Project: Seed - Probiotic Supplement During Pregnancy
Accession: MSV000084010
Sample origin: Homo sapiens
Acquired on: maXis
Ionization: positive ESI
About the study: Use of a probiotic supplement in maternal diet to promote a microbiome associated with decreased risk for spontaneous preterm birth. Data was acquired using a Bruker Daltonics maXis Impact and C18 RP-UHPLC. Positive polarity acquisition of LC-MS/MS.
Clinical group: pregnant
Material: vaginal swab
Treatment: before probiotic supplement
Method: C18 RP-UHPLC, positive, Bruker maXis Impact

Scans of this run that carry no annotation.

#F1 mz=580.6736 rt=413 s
Peak m/z, Relative
85.1002, 1
89.0590, 3
121.0637, 2
124.0777, 1
133.0840, 3
146.0921, 1
177.1112, 2
233.0683, 1
243.1181, 1
247.2041, 2
271.1509, 2
407.2022, 2
408.2083, 1
451.2285, 2
495.2519, 1
507.2839, 1
552.3113, 1
578.3641, 5
578.6663, 9
578.8647, 2
578.9984, 9
580.6699, 100

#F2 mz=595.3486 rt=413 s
Peak m/z, Relative
89.0573, 2
121.0630, 1
133.0836, 2
144.0764, 1
155.0963, 1
177.1103, 1
291.2300, 1
363.1644, 1
375.1980, 1
407.2036, 1
435.2204, 1
495.2420, 1
540.2892, 1
551.3148, 2
551.6554, 1
552.3135, 1
569.3091, 1
581.0074, 1
592.4073, 1
593.3387, 7
593.6774, 7
595.3471, 100

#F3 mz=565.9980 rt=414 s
Peak m/z, Relative
89.0583, 3
102.0651, 1
121.0639, 2
133.0864, 2
144.0760, 2
166.0880, 1
177.1103, 3
199.0957, 1
233.0686, 1
247.2030, 1
277.0930, 1
291.2291, 1
407.2051, 1
451.2311, 2
495.2491, 1
522.3027, 1
551.3232, 1
563.3605, 1
563.4030, 1
563.9907, 13
564.3221, 9
565.9954, 100

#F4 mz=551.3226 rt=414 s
Peak m/z, Relative
89.0579, 3
102.0660, 1
121.0635, 3
124.0792, 1
133.0835, 4
141.0510, 1
144.0788, 1
177.1107, 3
233.0675, 1
247.2020, 1
271.1519, 2
287.1496, 2
331.1680, 1
407.2023, 2
419.2224, 2
451.2295, 4
463.2546, 2
495.2536, 1
529.2877, 1
549.3151, 11
549.6489, 12
551.3197, 100

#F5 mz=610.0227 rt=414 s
Peak m/z, Relative
89.0586, 5
121.0593, 3
133.0836, 3
144.0728, 4
233.0716, 6
247.2042, 4
451.2202, 4
539.2847, 3
566.0104, 7
566.3295, 6
566.6547, 4
566.9977, 4
578.3641, 3
581.0117, 4
606.4266, 15
607.4246, 22
608.0194, 7
608.3542, 10
608.4333, 3
610.0201, 100

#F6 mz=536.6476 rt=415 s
Peak m/z, Relative
71.0851, 1
80.0533, 2
89.0581, 3
121.0610, 3
133.0845, 5
166.0881, 1
177.1095, 2
233.0650, 2
247.2032, 2
271.1540, 2
287.1471, 2
363.1784, 2
375.1930, 1
407.2037, 2
419.2309, 2
451.2294, 3
463.2532, 2
534.3382, 7
534.6397, 11
534.8430, 7
534.9738, 12
536.6461, 100

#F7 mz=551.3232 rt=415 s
Peak m/z, Relative
89.0581, 3
121.0641, 2
133.0842, 5
144.0751, 2
145.0160, 2
177.1127, 2
184.0713, 2
189.0427, 1
251.0745, 2
271.1474, 2
277.1031, 1
287.1476, 3
315.1763, 2
331.1744, 2
375.2002, 2
451.2256, 3
463.2534, 2
495.2623, 3
536.6463, 2
549.3165, 15
549.6494, 14
551.3226, 100

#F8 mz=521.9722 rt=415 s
Peak m/z, Relative
89.0590, 2
121.0607, 2
133.0848, 3
177.1121, 2
184.0734, 2
233.0694, 3
271.1509, 2
331.1715, 4
339.2881, 2
363.1801, 2
407.2064, 2
419.2248, 3
451.2328, 4
463.2482, 2
495.2612, 1
507.2804, 3
519.3198, 2
519.3800, 5
519.9643, 18
520.2995, 13
520.3760, 2
521.9707, 100

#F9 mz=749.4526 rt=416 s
Peak m/z, Relative
89.0582, 1
121.0632, 1
124.0795, 1
133.0837, 2
177.1117, 1
247.2048, 2
291.2314, 1
746.4407, 1
746.9403, 1
747.4449, 1
749.4504, 100

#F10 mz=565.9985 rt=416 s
Peak m/z, Relative
89.0601, 6
133.0836, 6
277.0950, 3
407.2030, 3
451.2337, 3
507.2943, 3
521.9711, 6
522.3066, 4
527.2882, 3
534.3282, 3
562.3857, 3
563.4048, 21
563.9935, 12
564.3278, 10
564.4033, 3
565.9975, 100

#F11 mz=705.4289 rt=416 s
Peak m/z, Relative
89.0592, 1
102.0670, 1
121.0637, 1
133.0860, 2
177.1136, 1
247.2043, 1
291.2314, 1
702.4182, 1
705.4277, 100

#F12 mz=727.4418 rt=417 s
Peak m/z, Relative
89.0592, 1
133.0845, 1
166.0908, 1
177.1123, 1
247.2098, 1
291.2281, 1
724.4286, 1
724.9351, 1
727.4410, 100

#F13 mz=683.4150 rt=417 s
Peak m/z, Relative
89.0590, 1
102.0674, 1
121.0634, 1
124.0794, 1
133.0854, 2
177.1135, 1
247.2045, 1
291.2322, 1
640.3616, 1
680.4062, 1
680.9070, 1
683.4142, 100

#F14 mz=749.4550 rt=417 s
Peak m/z, Relative
89.0596, 1
121.0652, 1
124.0798, 1
133.0846, 3
147.0816, 1
177.1132, 1
247.2055, 1
291.2307, 1
661.4044, 1
683.4097, 3
683.9160, 2
684.4136, 1
691.3951, 1
691.8992, 1
705.4320, 1
705.9409, 1
746.4483, 1
746.9545, 1
747.4491, 1
749.4543, 100

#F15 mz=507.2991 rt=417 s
Peak m/z, Relative
131.0470, 7
133.0853, 12
262.1287, 6
337.2113, 7
449.1625, 6
495.2625, 8
504.3562, 6
505.2932, 25
507.2983, 100

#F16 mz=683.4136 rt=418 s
Peak m/z, Relative
89.0578, 1
133.0853, 1
177.1121, 1
247.2062, 1
291.2314, 1
680.4024, 1
680.9036, 1
681.4101, 1
683.4125, 100

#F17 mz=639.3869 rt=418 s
Peak m/z, Relative
89.0582, 1
102.0658, 1
121.0634, 1
124.0783, 1
133.0842, 2
177.1107, 1
247.2054, 1
596.3333, 1
596.8358, 1
636.3762, 1
636.8806, 1
637.3766, 1
639.3856, 100

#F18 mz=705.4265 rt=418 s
Peak m/z, Relative
89.0590, 2
121.0625, 1
133.0867, 1
135.0009, 1
177.1121, 1
247.2078, 1
365.1371, 1
639.3842, 2
639.8829, 2
640.3906, 1
702.4101, 1
702.9163, 1
703.4206, 1
705.4252, 100

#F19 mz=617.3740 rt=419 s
Peak m/z, Relative
89.0595, 1
121.0630, 1
133.0842, 2
177.1131, 1
247.2054, 1
289.9426, 1
291.2318, 1
291.9377, 1
331.9584, 1
351.9619, 1
393.9723, 1
413.9758, 1
415.9732, 1
455.9869, 2
457.9871, 1
475.9956, 1
477.9894, 3
540.0095, 7
558.0251, 2
614.3636, 2
614.8655, 1
617.3725, 100

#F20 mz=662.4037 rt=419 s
Peak m/z, Relative
89.0578, 4
124.0795, 2
133.0832, 5
177.1113, 2
291.2315, 2
618.3468, 2
659.3927, 2
662.4023, 100

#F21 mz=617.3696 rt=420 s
Peak m/z, Relative
121.0623, 1
133.0843, 1
177.1120, 1
247.2055, 1
289.9428, 1
291.9359, 1
331.9531, 1
337.1021, 1
351.9597, 2
393.9702, 3
413.9742, 2
415.9736, 2
455.9868, 4
475.9910, 3
477.9905, 5
540.0052, 14
558.0147, 4
574.3131, 1
614.3597, 2
614.8579, 1
615.3617, 1
617.3687, 100

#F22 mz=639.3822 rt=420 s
Peak m/z, Relative
80.0543, 1
89.0566, 1
133.0833, 2
365.1350, 1
573.3381, 1
573.8521, 1
636.3794, 2
636.8791, 2
637.3665, 1
639.3828, 100

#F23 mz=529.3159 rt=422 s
Peak m/z, Relative
89.0577, 2
165.0925, 1
247.2007, 1
331.1735, 1
341.3045, 3
342.3040, 1
353.1866, 1
375.1860, 1
411.0924, 1
451.2228, 1
507.2855, 1
526.3005, 4
527.3196, 2
529.3152, 100

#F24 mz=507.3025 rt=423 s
Peak m/z, Relative
461.2723, 6
463.2448, 3
504.2912, 4
505.3013, 4
507.3022, 100

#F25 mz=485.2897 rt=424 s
Peak m/z, Relative
287.1495, 5
341.3037, 9
342.3047, 11
482.2821, 6
485.2901, 100

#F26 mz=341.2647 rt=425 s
Peak m/z, Relative
105.0317, 14
163.0725, 13
341.2648, 100

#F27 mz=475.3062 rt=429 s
Peak m/z, Relative
473.3445, 100
475.3044, 58

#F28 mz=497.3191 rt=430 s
Peak m/z, Relative
89.0589, 2
177.1089, 2
379.1533, 1
397.1823, 1
415.1780, 1
494.3113, 2
494.8139, 2
495.2822, 2
495.3153, 1
497.3181, 100

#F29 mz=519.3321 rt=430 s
Peak m/z, Relative
517.3710, 72
519.3314, 100

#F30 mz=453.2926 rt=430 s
Peak m/z, Relative
385.1743, 3
450.2791, 4
450.7865, 9
451.2830, 2
453.2915, 100

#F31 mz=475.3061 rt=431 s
Peak m/z, Relative
472.2986, 4
472.7955, 4
473.3437, 61
475.3052, 100

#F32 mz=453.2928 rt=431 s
Peak m/z, Relative
89.0540, 2
149.0583, 2
207.0519, 2
277.0924, 2
331.1518, 2
335.1891, 2
339.2197, 2
371.2038, 2
450.2845, 5
450.7836, 4
451.2864, 3
453.2915, 100

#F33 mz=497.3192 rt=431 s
Peak m/z, Relative
124.0792, 1
133.0856, 1
277.0992, 1
378.6835, 1
379.1615, 1
494.3087, 3
494.8117, 3
495.2788, 1
495.3077, 1
497.3187, 100

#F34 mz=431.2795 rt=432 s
Peak m/z, Relative
89.0592, 4
428.2645, 6
428.7762, 5
429.3171, 100
431.2772, 74

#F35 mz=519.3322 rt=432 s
Peak m/z, Relative
89.0561, 1
133.0851, 1
210.1186, 1
516.3262, 3
516.8239, 2
517.3688, 14
519.3309, 100

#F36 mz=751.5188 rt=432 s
Peak m/z, Relative
751.5186, 100

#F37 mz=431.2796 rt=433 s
Peak m/z, Relative
89.0582, 5
133.0868, 4
157.0986, 3
277.0945, 3
365.1502, 3
428.2825, 6
428.7709, 9
429.3180, 43
429.7769, 4
431.2782, 100

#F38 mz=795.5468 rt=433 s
Peak m/z, Relative
795.5460, 100

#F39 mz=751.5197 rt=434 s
Peak m/z, Relative
751.5189, 100

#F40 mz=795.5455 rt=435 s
Peak m/z, Relative
795.3892, 1
795.5451, 100

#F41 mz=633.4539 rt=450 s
Peak m/z, Relative
355.2175, 2
445.2329, 2
631.3938, 1
631.4396, 1
633.4542, 100

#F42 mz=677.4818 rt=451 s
Peak m/z, Relative
445.2328, 2
677.4821, 100

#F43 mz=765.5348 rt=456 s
Peak m/z, Relative
765.5328, 100

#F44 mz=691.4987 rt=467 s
Peak m/z, Relative
184.0683, 5
622.0120, 5
691.4947, 100

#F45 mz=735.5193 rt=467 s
Peak m/z, Relative
644.0137, 4
735.5206, 100

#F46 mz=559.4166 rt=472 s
Peak m/z, Relative
559.4163, 100

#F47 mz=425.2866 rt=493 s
Peak m/z, Relative
425.2853, 100
425.3510, 3

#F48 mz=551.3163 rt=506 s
Peak m/z, Relative
298.3470, 4
449.2517, 13
450.2553, 6
451.2769, 5
452.2734, 5
477.2421, 9
493.2498, 4
495.2589, 6
549.3127, 5
551.3215, 100

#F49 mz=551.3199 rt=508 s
Peak m/z, Relative
449.2508, 12
450.2553, 4
451.2656, 6
477.2450, 10
478.2480, 3
495.2618, 5
496.2611, 3
551.3172, 100

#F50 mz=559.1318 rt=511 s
Peak m/z, Relative
374.0990, 4
559.1320, 100

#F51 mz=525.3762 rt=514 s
Peak m/z, Relative
339.2942, 4
522.5984, 9
523.3502, 7
525.3787, 100

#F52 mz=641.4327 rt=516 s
Peak m/z, Relative
121.0091, 6
283.2645, 5
312.2965, 7
641.4359, 100

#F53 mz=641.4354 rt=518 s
Peak m/z, Relative
184.8861, 7
283.2625, 9
284.2648, 4
311.2937, 6
641.4362, 100

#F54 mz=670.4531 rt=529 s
Peak m/z, Relative
151.8937, 5
184.8868, 4
284.8110, 3
311.2903, 3
670.4578, 100

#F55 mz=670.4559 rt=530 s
Peak m/z, Relative
311.2932, 4
670.4567, 100

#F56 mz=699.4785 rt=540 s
Peak m/z, Relative
184.0731, 47
380.2500, 6
612.4102, 6
699.4744, 100

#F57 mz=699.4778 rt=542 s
Peak m/z, Relative
184.0722, 11
184.8825, 3
699.4796, 100

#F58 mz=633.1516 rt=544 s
Peak m/z, Relative
207.0285, 2
223.0612, 3
301.0586, 1
357.0677, 2
358.0718, 2
633.1500, 100

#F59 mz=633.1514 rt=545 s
Peak m/z, Relative
184.8857, 2
209.0337, 2
225.0624, 2
299.0617, 2
301.0598, 2
356.0711, 2
357.0660, 5
359.0684, 2
633.1495, 100

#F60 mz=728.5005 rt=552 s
Peak m/z, Relative
184.8857, 4
542.5012, 5
724.9825, 7
725.4988, 4
725.8390, 8
726.1831, 4
728.5026, 100

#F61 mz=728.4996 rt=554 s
Peak m/z, Relative
107.9654, 3
724.9630, 2
725.4818, 2
725.8133, 3
726.5024, 2
728.4987, 100

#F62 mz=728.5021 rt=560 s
Peak m/z, Relative
542.4940, 9
725.4923, 12
725.8370, 13
726.1638, 7
726.5099, 7
728.4966, 100

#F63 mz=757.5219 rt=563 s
Peak m/z, Relative
80.9455, 6
184.0718, 13
284.8098, 6
757.5177, 100
